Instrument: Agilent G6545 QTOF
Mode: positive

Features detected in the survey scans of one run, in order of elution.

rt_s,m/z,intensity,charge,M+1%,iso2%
152,533.128,3.8e3,1,40,-
152,695.251,2.9e3,-,-,-
152,331.081,1.4e4,1,21,-
152,243.042,1.4e4,2,23,-
152,601.116,9.4e3,1,35,-
152,547.053,8.9e3,1,34,17
152,531.082,8.5e3,1,30,-
152,535.228,8.3e3,1,35,-
152,560.212,8.0e3,1,34,-
152,399.163,6.8e3,1,23,-
152,162.015,6.4e3,2,20,-
152,424.244,5.7e3,1,29,-
152,390.192,5.5e3,1,29,-
152,393.116,5.2e3,-,-,-
152,839.236,4.9e3,-,-,-
152,251.029,4.8e3,-,-,-
152,621.214,3.7e3,1,38,-
152,441.173,3.7e3,-,-,-
152,284.068,3.6e3,-,-,-
153,562.228,1.7e4,1,35,-
153,931.205,8.9e3,1,42,-
153,410.217,6.6e3,1,24,-
153,270.052,6.4e3,-,-,-
153,190.515,5.3e3,2,28,-
153,307.057,4.3e3,-,-,-
153,359.133,4.1e3,-,-,-
153,535.104,4.0e3,-,-,-
153,549.243,3.8e3,1,36,-
153,182.529,3.6e3,-,-,-
153,507.108,3.1e3,-,-,-
153,388.233,6.0e3,1,28,-
153,511.141,4.3e3,-,-,-
153,668.194,3.8e3,1,42,-
153,801.263,3.4e3,-,-,-
153,585.121,2.8e3,1,38,-
154,549.124,1.8e4,1,27,13
154,648.226,1.5e4,1,30,-
154,301.071,1.2e4,1,20,-
154,182.191,1.2e4,1,13,-
154,571.105,9.2e3,1,33,15
154,420.259,6.7e3,1,32,-
154,476.194,3.7e3,-,-,-
154,587.076,3.2e3,-,-,-
154,489.136,2.8e3,-,-,-
154,577.241,2.8e3,-,-,-
154,355.173,1.8e4,1,18,-
154,404.228,1.6e4,1,28,-
154,763.277,7.3e3,1,40,-
154,668.268,5.0e3,-,-,-
154,355.136,3.6e3,-,-,-
154,542.258,3.1e3,-,-,-
154,294.040,2.7e3,-,-,-
155,317.157,1.7e4,1,15,-
155,177.055,9.0e3,1,12,-
155,272.199,6.4e3,2,35,-
155,989.304,4.2e3,1,56,-
155,664.187,4.0e3,1,43,-
155,739.257,3.7e3,1,43,-
155,762.264,2.8e3,-,-,-
155,462.139,1.4e4,1,30,-
155,717.199,5.1e3,1,37,30
155,341.140,4.7e3,-,-,-
155,991.318,4.6e3,-,-,-
155,705.236,4.3e3,1,36,-
155,761.264,3.2e3,-,-,-
156,511.255,2.0e4,1,33,7
156,538.156,1.9e4,1,28,9
156,543.111,1.6e4,1,26,-
156,503.191,1.1e4,1,30,-
156,139.039,8.5e3,-,-,-
156,280.042,7.7e3,2,32,-
156,297.076,6.1e3,1,23,-
156,538.228,5.3e3,1,32,-
156,559.079,5.2e3,1,32,-
156,311.128,4.9e3,-,-,-
156,559.158,4.0e3,-,-,-
156,575.048,3.6e3,1,37,-
156,366.097,3.6e3,-,-,-
156,651.239,3.5e3,-,-,-
156,323.129,3.3e3,-,-,-
156,379.136,3.1e3,-,-,-
156,401.175,3.0e3,-,-,-
156,135.044,3.0e3,-,-,-
156,641.305,3.0e3,-,-,-
156,163.039,1.2e4,1,16,-
156,404.081,9.2e3,1,18,-
156,536.269,8.9e3,-,-,-
156,243.111,8.4e3,1,19,-
156,540.244,7.6e3,1,28,-
156,359.168,7.1e3,-,-,-
156,385.180,7.0e3,1,27,-
156,221.128,6.3e3,-,-,-
156,448.218,4.8e3,-,-,-
156,561.173,4.7e3,1,38,-
156,639.291,4.2e3,1,40,-
156,591.094,3.8e3,1,32,-
156,634.213,2.8e3,-,-,-
157,544.215,1.3e4,-,-,-
157,219.102,1.0e4,1,19,-
157,706.306,5.0e3,1,43,-
